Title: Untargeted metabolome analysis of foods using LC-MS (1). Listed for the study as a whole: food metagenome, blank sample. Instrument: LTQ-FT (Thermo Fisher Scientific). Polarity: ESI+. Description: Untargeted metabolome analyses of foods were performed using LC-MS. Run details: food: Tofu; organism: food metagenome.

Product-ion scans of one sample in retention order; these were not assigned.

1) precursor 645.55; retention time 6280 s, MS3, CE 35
++++ 60-100%:
277.595 293.260 351.410 627.647
+++ 25-60%:
170.945 343.402 363.248 515.567
++ 5-25%:
228.237 231.355 241.510 253.070 255.303 260.161 295.613 296.376 309.426 333.173 335.403 357.544 369.433 413.306 466.606 489.641 507.283 531.403 546.436 547.712 609.914

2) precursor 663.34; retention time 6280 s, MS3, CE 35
++++ 60-100%:
607.304
+++ 25-60%:
551.299

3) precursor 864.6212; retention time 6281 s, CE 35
++++ 60-100%:
423.338 505.479 699.550 799.614
+++ 25-60%:
521.562 545.408 644.610 717.320 798.725 848.732
++ 5-25%:
383.358 416.505 453.532 509.484 522.422 523.422 527.459 555.480 562.457 615.662 633.296 645.477 671.649 677.675 681.853 683.646 703.441 706.820 747.405 780.842 781.717 802.745 816.570 817.457 847.929 849.540

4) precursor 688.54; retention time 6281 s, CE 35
++++ 60-100%:
621.470
+++ 25-60%:
507.525 603.461
++ 5-25%:
307.335 313.382 351.252 353.407 365.329 545.392 563.333 585.557 639.381 670.813
+ 0-5%:
391.305 409.501 567.201 575.533 657.053 670.000

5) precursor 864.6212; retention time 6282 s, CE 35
++++ 60-100%:
521.488 522.455 643.528 798.557 815.984 848.188
+++ 25-60%:
293.215 423.400 506.448 543.524 698.663 716.199
++ 5-25%:
294.339 355.180 367.368 430.041 436.222 449.464 478.348 505.346 509.398 524.281 546.454 553.437 562.595 571.933 644.575 657.577 676.606 729.407 733.403 765.696 797.899 805.564 815.219 830.453

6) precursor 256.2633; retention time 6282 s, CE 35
++++ 60-100%:
88.021 102.073
+++ 25-60%:
115.940 172.062 186.108 200.195
++ 5-25%:
80.869 94.993 97.077 107.025 108.937 110.961 125.118 130.030 134.921 144.097 149.053 158.141 163.026 191.234 238.832
+ 0-5%:
121.012 176.973 197.026 212.176 219.048 228.227 232.175

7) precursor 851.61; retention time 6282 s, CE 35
++++ 60-100%:
801.611 802.649
+++ 25-60%:
543.448 659.703 660.595 679.510 702.459 783.762 815.590
++ 5-25%:
293.336 487.252 491.299 506.530 507.401 508.374 509.438 521.391 540.297 541.629 557.426 559.148 587.775 626.071 641.794 643.572 661.731 701.230 716.493 765.475 784.592 797.637 798.793 808.873 816.418 820.024 833.669

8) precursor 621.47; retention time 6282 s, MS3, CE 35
++++ 60-100%:
603.540
+++ 25-60%:
291.359 365.372
++ 5-25%:
273.150 347.036 585.473
+ 0-5%:
227.392 237.135 255.194 283.384 288.860 309.477 313.430 439.451 575.561

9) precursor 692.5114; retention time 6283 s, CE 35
++++ 60-100%:
643.485
++ 5-25%:
351.291 625.543 661.404
+ 0-5%:
471.460 543.201 675.486

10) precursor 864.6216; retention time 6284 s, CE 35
++++ 60-100%:
423.433 505.500 545.367 699.570 799.513
+++ 25-60%:
293.355 506.465 521.523 522.427 527.448 645.509 681.631 717.303 781.813 798.573 816.669 848.361
++ 5-25%:
277.278 368.393 490.711 503.372 523.363 529.302 561.401 591.110 601.163 626.616 627.475 644.441 676.670 683.754 685.503 700.533 715.999 780.500 803.510

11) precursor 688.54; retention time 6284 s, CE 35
++++ 60-100%:
621.416
+++ 25-60%:
507.483 563.207 603.390
++ 5-25%:
307.304 351.388 353.407 365.143 409.499 545.428 567.269 585.574 639.484 670.489 671.409
+ 0-5%:
335.225 391.464 467.294 547.437 589.510 638.728 657.002

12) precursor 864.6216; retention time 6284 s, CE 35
++++ 60-100%:
521.341 797.633
+++ 25-60%:
293.200 505.368 522.424 643.523 644.469 715.617 798.773 815.412 816.615
++ 5-25%:
423.272 424.417 506.517 529.525 543.432 544.461 551.198 561.547 625.500 675.519 691.435 692.642 698.714 716.541 744.580 746.578 779.520 780.418 784.603 801.327 802.231 802.914 829.960 847.727 848.431

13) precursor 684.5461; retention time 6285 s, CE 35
++++ 60-100%:
317.367 389.331 390.381 531.368 635.557 666.399
+++ 25-60%:
318.317 333.311 373.352 405.237 423.344 477.548 599.462 631.321 649.003
++ 5-25%:
334.386 335.384 355.191 374.307 395.403 403.273 431.485 468.112 487.557 491.583 521.791 540.506 545.371 569.269 573.510 623.384 634.743 638.315 653.354 655.519 656.529

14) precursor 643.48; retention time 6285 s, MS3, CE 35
++++ 60-100%:
293.277 625.417
+++ 25-60%:
277.296 349.257
++ 5-25%:
257.156 275.326 291.301 295.321 311.267 351.288 367.368 503.421 509.740 519.452 529.609 543.485 545.563 550.813 569.492 615.672
+ 0-5%:
244.307 253.144 273.202 288.979 313.143 383.614 421.462 475.202 487.607 501.595 511.527 533.471 626.069

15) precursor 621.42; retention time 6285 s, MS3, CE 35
++++ 60-100%:
603.391
++ 5-25%:
180.047 195.188 255.000 267.448 273.285 291.237 313.102 347.044 365.141 585.521
+ 0-5%:
309.017 330.880 431.287

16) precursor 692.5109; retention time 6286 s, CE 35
++++ 60-100%:
643.454
++ 5-25%:
351.339 625.531 661.526
+ 0-5%:
543.352 660.809

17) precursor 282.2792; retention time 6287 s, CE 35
++++ 60-100%:
247.203 265.203
+ 0-5%:
137.135 149.030 163.138 177.182 191.156 198.250 212.209

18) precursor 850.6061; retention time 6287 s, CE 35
++++ 60-100%:
801.612
+++ 25-60%:
800.487
++ 5-25%:
293.252 294.317 435.154 455.716 480.419 505.331 507.486 508.444 509.547 521.396 541.424 543.413 561.506 625.469 643.568 645.573 659.866 660.703 661.474 677.750 679.499 697.460 701.571 715.639 717.594 765.870 783.586 791.590 797.641 814.594 832.025 833.035
+ 0-5%:
685.612 727.838

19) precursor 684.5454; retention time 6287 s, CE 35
++++ 60-100%:
317.313 355.425 631.417
+++ 25-60%:
333.114 373.321 389.385 395.388 405.203 423.455 487.354 491.511 509.334 531.588 583.584 584.555 617.386 639.292 649.340 652.564 653.398 656.540 665.935 666.736 667.386
++ 5-25%:
349.431 485.405 549.471 571.437 573.483 575.563 585.648 598.630 599.591 613.792 634.916 635.606

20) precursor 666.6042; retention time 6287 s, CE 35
++++ 60-100%:
648.596
+++ 25-60%:
599.651 616.935 634.666 635.426
++ 5-25%:
196.102 315.203 317.387 408.474 411.140 435.489 461.397 469.263 470.155 478.446 479.378 507.452 510.724 525.441 575.101 580.523 585.198 603.401 607.414 609.480 610.540 613.476 615.481 617.902 621.958 622.655 631.226 637.175 638.761 649.576 651.388

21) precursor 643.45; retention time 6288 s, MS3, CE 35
++++ 60-100%:
293.285 625.688
+++ 25-60%:
275.244 277.233
++ 5-25%:
259.364 291.463 295.138 304.860 311.120 331.300 349.404 351.359 367.247 529.475 569.236 607.466 625.080
+ 0-5%:
241.106 306.975 329.252 337.503 399.653 407.238 437.208 449.358 455.424 457.362 473.535 475.371

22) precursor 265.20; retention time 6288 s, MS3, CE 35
++++ 60-100%:
247.295
++ 5-25%:
135.074 149.117 163.106 177.127 191.204
+ 0-5%:
94.996 137.083 151.111 165.023 166.991

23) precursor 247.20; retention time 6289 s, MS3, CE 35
++++ 60-100%:
163.117 177.142
+++ 25-60%:
135.039 149.082 191.066
++ 5-25%:
80.988 94.938 106.946 109.024 120.968 122.944 137.071 151.100 165.145 205.082 219.361

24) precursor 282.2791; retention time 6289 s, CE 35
++++ 60-100%:
247.170 265.249
++ 5-25%:
149.178 163.169 177.188 191.180
+ 0-5%:
137.038 156.077 198.091 212.167

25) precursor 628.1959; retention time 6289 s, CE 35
++++ 60-100%:
611.310
+++ 25-60%:
370.988 561.533 579.083 609.586
++ 5-25%:
267.114 339.420 355.188 374.180 375.173 416.499 419.205 444.974 507.349 512.367 516.462 543.189 564.555 582.058 583.490 592.005 593.082 595.592 596.301 597.259 610.369
+ 0-5%:
323.068 386.422 415.273 428.850 477.279 545.665 548.529 555.326 560.219 569.477

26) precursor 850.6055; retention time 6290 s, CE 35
++++ 60-100%:
801.568
+++ 25-60%:
293.235 507.792 543.373 715.788 783.644 797.674 800.621
++ 5-25%:
359.218 423.508 503.059 505.719 508.762 509.656 521.405 523.612 529.736 541.489 627.676 643.358 660.535 661.560 679.299 691.497 697.719 701.379 702.997 765.455 769.505 776.048 779.621 782.860 815.485 832.270 833.205 833.851

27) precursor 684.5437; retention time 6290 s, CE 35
++++ 60-100%:
631.528 635.465 649.235 653.375
+++ 25-60%:
333.349 399.101 423.249 491.349 513.572 531.492 573.533 599.605 623.664 656.679 666.194 667.537
++ 5-25%:
334.246 334.956 389.455 405.170 411.177 429.061 435.499 459.259 477.309 501.541 563.590 578.505 583.288 585.562 587.394 617.741 621.146 640.378 655.371 657.424

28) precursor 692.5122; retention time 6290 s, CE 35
++++ 60-100%:
643.488
++ 5-25%:
625.508 657.493 661.251
+ 0-5%:
351.432 411.758 547.170

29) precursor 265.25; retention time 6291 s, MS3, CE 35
++++ 60-100%:
247.233
++ 5-25%:
134.933 149.081 177.247 191.097
+ 0-5%:
81.016 151.052 163.088 166.998

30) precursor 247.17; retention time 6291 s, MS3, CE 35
++++ 60-100%:
149.085 163.055 177.124 191.133
+++ 25-60%:
135.114
++ 5-25%:
81.136 83.002 109.023 120.959 123.042 136.994 151.132 165.105 205.174 219.054
+ 0-5%:
71.093 93.111 106.986 179.005

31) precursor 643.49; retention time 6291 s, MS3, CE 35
++++ 60-100%:
293.170 625.585
+++ 25-60%:
257.358 277.146 291.264 471.730 579.000
++ 5-25%:
241.355 265.361 271.246 275.264 295.322 333.269 349.330 351.294 403.732 421.409 475.128 519.652 529.463 531.594 543.347 545.372 569.841 631.289

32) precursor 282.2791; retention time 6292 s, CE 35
++++ 60-100%:
247.180 265.269
+ 0-5%:
135.133 149.100 163.099 177.132 191.113 198.183 226.175

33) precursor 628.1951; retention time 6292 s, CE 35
++++ 60-100%:
355.044 371.035 444.978 592.748 609.709
+++ 25-60%:
516.487 561.609 578.581 610.455 611.136
++ 5-25%:
204.849 207.040 218.146 223.029 266.839 310.339 329.222 341.276 374.686 390.312 402.744 437.252 507.299 515.753 523.415 527.727 543.611 550.421 560.736 569.442 577.742 579.448 581.004 582.473 583.465 608.587

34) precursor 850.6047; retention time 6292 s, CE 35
++++ 60-100%:
715.596 783.844
+++ 25-60%:
435.471 507.574 521.279 593.421 643.155 660.012 661.084 679.483 717.290 720.862 724.146 755.202 782.878 797.210 800.930 801.618 815.796 819.449 832.492
++ 5-25%:
419.470 491.465 503.257 533.724 553.268 595.320 667.790 686.523 701.401 765.785 786.665 790.562 797.948 803.960 815.173

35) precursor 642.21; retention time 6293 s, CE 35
++++ 60-100%:
355.129 371.130
+++ 25-60%:
444.964
++ 5-25%:
222.879 267.027 281.077 292.067 341.152 429.185 507.492 538.991 561.710 592.671 611.153 623.555 624.347
+ 0-5%:
248.052 251.095 283.349 297.156 353.217 461.919 593.477

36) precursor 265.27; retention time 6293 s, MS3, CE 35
++++ 60-100%:
247.189
++ 5-25%:
94.965 135.175 177.159
+ 0-5%:
149.081 151.070 163.182 165.139 191.153

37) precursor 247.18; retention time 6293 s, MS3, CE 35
++++ 60-100%:
149.114 163.142 177.098
+++ 25-60%:
121.062 135.072 191.087 205.095
++ 5-25%:
92.939 94.997 107.215 109.017 122.896 137.068 151.065 165.045 219.184
+ 0-5%:
79.031 81.091 84.759

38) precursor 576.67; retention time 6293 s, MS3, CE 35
++++ 60-100%:
324.371 560.727
+++ 25-60%:
322.437 561.662
++ 5-25%:
255.336 294.405 307.278 312.644 317.001 342.406 366.682

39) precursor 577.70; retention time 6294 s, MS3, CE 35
++++ 60-100%:
322.318
+++ 25-60%:
560.639 561.679
++ 5-25%:
325.393

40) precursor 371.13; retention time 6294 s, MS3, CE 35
++++ 60-100%:
355.107
+ 0-5%:
345.123
